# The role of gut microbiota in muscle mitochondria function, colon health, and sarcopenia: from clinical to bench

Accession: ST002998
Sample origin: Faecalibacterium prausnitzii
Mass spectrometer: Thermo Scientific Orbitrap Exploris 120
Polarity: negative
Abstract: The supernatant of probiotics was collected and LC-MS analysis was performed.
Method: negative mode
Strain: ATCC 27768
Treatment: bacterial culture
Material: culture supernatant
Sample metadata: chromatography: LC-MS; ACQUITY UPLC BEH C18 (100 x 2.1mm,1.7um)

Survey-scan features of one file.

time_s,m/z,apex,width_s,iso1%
119,276.1,5.9e5,3,-
119,270.1,5.2e5,6,-
119,433.2,4.7e5,5,-
119,286.2,4.5e5,7,-
119,523.2,3.9e5,5,-
119,413.3,3.8e5,9,-
119,381.2,3.8e5,3,-
119,691.3,3.0e5,3,-
119,510.2,3.0e5,6,-
119,431.2,2.8e5,3,-
119,542.3,2.7e5,8,-
119,432.2,2.6e5,5,-
119,566.4,2.5e5,5,-
119,648.3,2.4e5,6,-
119,251.1,2.3e5,4,-
119,621.3,2.2e5,3,-
119,429.2,2.0e5,3,-
119,297.2,2.0e5,7,-
119,544.3,1.8e5,7,-
119,579.3,1.6e5,3,-
119,637.4,1.3e5,8,-
119,459.3,2.4e6,3,28
119,287.1,2.1e6,4,10
119,151.1,1.7e6,4,-
119,243.1,1.7e6,6,-
119,426.2,1.6e6,8,-
119,265.1,1.3e6,4,-
119,467.3,1.1e6,4,29
119,437.3,1.0e6,3,-
119,311.2,9.6e5,5,-
119,481.3,7.2e5,3,29
119,503.3,6.4e5,4,-
119,348.2,6.3e5,6,-
119,332.1,5.5e5,4,-
119,618.4,5.5e5,3,-
119,127.1,5.3e5,5,-
119,187.0,5.2e5,5,-
119,267.1,4.9e5,3,-
119,109.0,4.3e5,19,-
119,451.2,4.3e5,3,-
119,477.3,3.2e5,7,-
119,449.3,2.3e5,7,-
119,285.1,2.2e5,6,-
119,604.4,2.0e5,5,-
119,582.3,1.7e5,5,-
119,139.1,1.7e5,6,-
119,165.0,1.5e5,5,-
120,199.1,2.4e6,3,-
120,236.1,1.8e6,3,13
120,358.2,1.6e6,6,15
120,410.1,1.5e6,6,-
120,553.2,1.2e6,4,29
120,307.1,1.1e6,4,24
120,186.1,8.1e5,8,-
120,439.3,7.0e5,5,-
120,363.2,6.5e5,5,-
120,257.1,6.3e5,4,-
120,435.2,5.0e5,3,-
120,517.2,4.4e5,6,-
120,555.2,4.2e5,4,-
120,531.3,2.9e5,3,-
120,418.2,2.5e5,5,-
120,747.4,1.9e5,5,-
120,132.0,1.3e5,9,-
120,166.0,1.2e5,15,-
120,512.3,1.2e5,7,-
121,498.1,1.3e6,3,16
121,115.0,1.2e6,5,-
121,396.1,1.2e6,3,-
121,463.2,7.2e5,6,26
121,298.1,4.6e5,4,-
121,586.3,3.3e5,4,59
121,414.2,2.2e5,11,-
121,521.2,2.2e5,11,-
121,400.2,2.1e5,10,-
121,225.1,1.8e5,8,-
121,106.0,1.2e5,13,-
121,453.3,2.7e6,4,25
121,360.2,2.6e6,3,18
121,70.0,1.1e6,4,-
121,241.1,8.1e5,4,-
121,489.3,7.8e5,4,-
121,598.3,7.8e5,4,39
121,120.0,6.8e5,5,-
121,398.1,4.4e5,3,-
121,491.2,3.7e5,5,-
121,150.0,3.1e5,5,-
121,97.0,3.0e5,5,-
121,252.1,2.8e5,5,-
121,81.0,2.7e5,4,-
121,509.2,1.3e5,4,-
122,303.2,2.1e6,7,16
122,214.1,1.6e6,4,-
122,427.2,1.5e6,5,23
122,280.1,1.1e6,3,-
122,370.2,9.7e5,3,-
122,198.1,7.9e5,7,-
122,201.1,7.6e5,5,-
122,250.1,7.5e5,4,-
122,275.1,4.8e5,6,-
